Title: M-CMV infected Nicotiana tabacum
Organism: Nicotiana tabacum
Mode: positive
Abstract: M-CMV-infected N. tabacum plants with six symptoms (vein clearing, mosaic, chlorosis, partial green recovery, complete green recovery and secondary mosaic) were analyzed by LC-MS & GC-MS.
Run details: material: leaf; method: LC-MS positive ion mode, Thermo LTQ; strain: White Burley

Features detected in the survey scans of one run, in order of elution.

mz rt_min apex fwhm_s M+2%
382.5 5.71 1.0e4 3 -
159.0 5.71 3.3e4 6 -
300.5 5.71 3.2e4 3 -
705.8 5.71 2.4e4 9 -
871.1 5.71 1.8e4 3 -
945.9 5.71 1.2e4 4 -
777.3 5.71 1.0e4 3 -
832.0 5.72 5.7e4 2 -
825.7 5.72 4.3e4 3 -
427.5 5.72 4.2e4 2 -
951.9 5.72 3.9e4 3 -
911.8 5.72 3.8e4 5 -
824.5 5.72 2.8e4 3 -
839.9 5.72 2.7e4 5 -
808.8 5.72 2.7e4 3 -
623.7 5.72 2.7e4 2 -
599.6 5.72 2.1e4 3 -
977.6 5.72 2.1e4 3 -
286.9 5.72 2.0e4 6 -
654.8 5.72 2.0e4 5 -
806.8 5.72 1.9e4 5 -
880.4 5.72 1.7e4 5 -
812.3 5.72 1.5e4 2 -
901.0 5.72 1.3e4 4 -
759.0 5.72 1.2e4 2 -
124.0 5.72 1.2e4 6 -
866.8 5.72 1.1e4 3 -
273.3 5.72 1.0e4 6 -
387.3 5.72 1.0e4 1 -
915.9 5.73 5.4e4 4 25
305.4 5.73 3.5e4 3 -
833.9 5.73 2.9e4 4 -
894.8 5.73 2.7e4 11 -
882.0 5.73 2.7e4 4 -
861.7 5.73 2.6e4 6 -
878.0 5.73 1.8e4 2 -
641.8 5.73 1.6e4 6 -
947.9 5.73 1.4e4 4 -
845.9 5.73 1.3e4 5 -
875.8 5.73 1.1e4 8 -
